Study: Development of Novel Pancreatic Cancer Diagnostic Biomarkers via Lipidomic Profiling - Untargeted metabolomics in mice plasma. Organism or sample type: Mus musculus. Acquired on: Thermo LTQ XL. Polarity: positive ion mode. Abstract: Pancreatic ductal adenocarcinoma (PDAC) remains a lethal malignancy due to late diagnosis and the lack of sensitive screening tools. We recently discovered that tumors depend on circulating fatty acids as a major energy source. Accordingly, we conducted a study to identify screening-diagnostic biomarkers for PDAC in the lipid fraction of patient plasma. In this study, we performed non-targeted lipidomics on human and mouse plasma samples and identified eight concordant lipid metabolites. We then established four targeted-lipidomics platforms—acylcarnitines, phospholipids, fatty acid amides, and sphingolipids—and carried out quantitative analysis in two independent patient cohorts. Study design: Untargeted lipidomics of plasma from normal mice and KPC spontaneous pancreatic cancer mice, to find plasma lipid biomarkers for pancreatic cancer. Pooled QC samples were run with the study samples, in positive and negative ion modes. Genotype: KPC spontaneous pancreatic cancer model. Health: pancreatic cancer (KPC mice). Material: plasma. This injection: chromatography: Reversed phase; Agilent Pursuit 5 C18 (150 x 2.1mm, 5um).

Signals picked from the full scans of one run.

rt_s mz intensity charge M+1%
536 302.143 6.5e5 - -
538 259.281 8.2e5 - -
539 259.201 1.2e6 - -
539 482.951 6.6e5 - -
539 272.293 5.4e5 - -
542 463.445 1.6e7 1 28
543 143.045 5.5e5 - -
549 813.682 9.7e5 - -
549 522.558 7.6e5 - -
550 104.106 8.3e5 - -
555 259.262 6.9e5 - -
561 259.281 5.9e5 - -
563 259.189 1.4e6 - -
563 135.101 6.0e5 - -
570 135.101 5.4e5 - -
573 259.263 7.9e5 - -
573 272.293 4.9e5 - -
574 259.202 1.3e6 - -
577 104.106 7.8e5 - -
578 135.101 5.4e5 - -
581 258.278 5.1e6 - -
582 483.453 5.1e5 - -
582 259.189 1.4e6 - -
584 259.264 8.4e5 - -
593 149.022 1.3e6 - -
594 259.200 1.4e6 - -
594 391.282 1.0e6 - -
594 482.951 9.4e5 2 74
596 259.189 1.5e6 - -
596 143.045 6.2e5 - -
603 536.573 5.1e6 1 37
607 601.546 1.0e6 - -
616 494.526 7.4e5 - -
620 259.281 7.7e5 - -
631 259.263 8.8e5 - -
634 259.189 1.4e6 - -
638 104.106 6.6e5 - -
643 383.815 8.4e5 - -
651 171.098 4.2e5 - -
653 578.621 4.9e5 - -
658 482.951 4.7e5 - -
661 171.098 4.1e5 - -
663 135.101 4.2e5 - -
666 115.014 4.6e5 - -
670 135.101 4.8e5 - -
672 171.098 5.5e5 - -
676 279.158 1.6e6 - -
690 115.014 4.7e5 - -
695 171.098 5.7e5 - -
697 461.354 7.4e5 - -
700 369.349 9.3e5 - -
706 629.577 1.0e6 - -
708 104.106 7.4e5 - -
710 115.014 5.1e5 - -
722 171.098 5.7e5 - -
723 522.558 8.7e5 - -
730 259.189 1.4e6 - -
730 461.354 5.3e5 - -
732 104.106 6.6e5 - -
742 104.106 5.6e5 - -
752 393.295 6.5e5 - -
752 282.174 4.9e5 - -
766 83.046 5.4e5 - -
770 879.737 9.9e5 - -
772 880.741 5.9e5 - -
774 104.106 6.3e5 - -
775 83.046 5.5e5 - -
782 282.174 5.4e5 - -
784 83.046 5.1e5 - -
805 533.524 8.3e6 1 34
807 695.570 2.0e6 1 53
807 369.349 4.1e6 1 27
812 393.296 6.0e5 - -
842 370.353 4.8e5 - -
848 83.046 7.9e5 - -
858 414.267 5.3e5 - -
865 83.046 6.8e5 - -
867 414.267 4.6e5 - -
871 309.202 1.0e6 - -
871 282.174 5.8e5 - -
882 301.139 8.6e6 1 16
882 281.171 4.1e6 - -
882 413.264 2.2e6 - -
882 365.301 1.1e6 - -
887 414.267 5.2e5 - -
889 83.046 8.0e5 - -
889 158.963 6.7e5 - -
904 83.046 6.4e5 - -
906 393.295 7.8e5 - -
906 158.963 5.8e5 - -
913 171.098 5.9e5 - -
941 369.349 5.0e6 1 27
941 671.570 4.5e6 1 47
943 143.045 1.2e6 - -
961 561.555 1.5e6 - -
978 282.174 5.8e5 - -
982 158.963 5.2e5 - -
988 115.014 7.3e5 - -
993 158.963 5.6e5 - -
996 83.046 6.1e5 - -
1006 185.092 1.6e6 - -
1006 209.051 1.4e6 - -
1006 171.098 7.2e5 - -
1007 414.267 4.7e5 - -
1012 282.174 5.8e5 - -
1014 83.046 6.5e5 - -
1023 79.075 4.5e5 - -
1025 83.046 5.7e5 - -
1038 195.035 7.3e5 - -
1041 466.532 7.0e5 - -
1041 288.289 4.3e5 - -
1049 179.063 3.6e5 - -
1051 158.963 2.5e6 - -
1051 90.976 1.3e6 - -
1051 294.937 7.2e5 - -
1051 362.924 6.5e5 - -
1052 83.046 1.2e6 - -
1053 226.950 3.4e6 - -
1053 118.122 5.2e5 - -
1053 134.117 5.6e5 - -
1058 220.934 5.7e5 - -
1058 288.921 4.2e5 - -
1063 191.072 4.9e5 - -
1063 116.985 4.7e5 - -
1064 129.039 9.5e5 - -
1064 145.016 7.2e6 - -
1064 205.074 6.2e6 1 7
1064 189.096 3.9e6 1 12
1064 161.065 9.5e5 - -
1064 177.043 7.9e5 - -
1064 274.974 5.7e5 - -
1065 191.022 7.5e5 - -
1065 163.027 4.9e5 - -
1069 143.045 3.2e5 - -
1074 185.092 4.1e5 - -
1076 288.288 2.7e5 - -
1084 149.022 4.1e5 - -
1089 171.098 2.7e5 - -
1105 149.022 4.0e5 - -
1114 195.035 3.2e5 - -
1126 115.248 2.9e5 - -
1129 121.122 1.6e7 - -
1132 149.023 5.3e5 - -
1136 115.245 3.3e5 - -
1141 149.034 5.7e5 - -
1143 149.116 2.7e5 - -
1155 149.022 6.2e5 - -
1157 149.033 5.4e5 - -
1161 149.022 6.6e5 - -
1163 149.034 5.8e5 - -
1181 195.035 3.2e5 - -
1187 115.243 2.9e5 - -
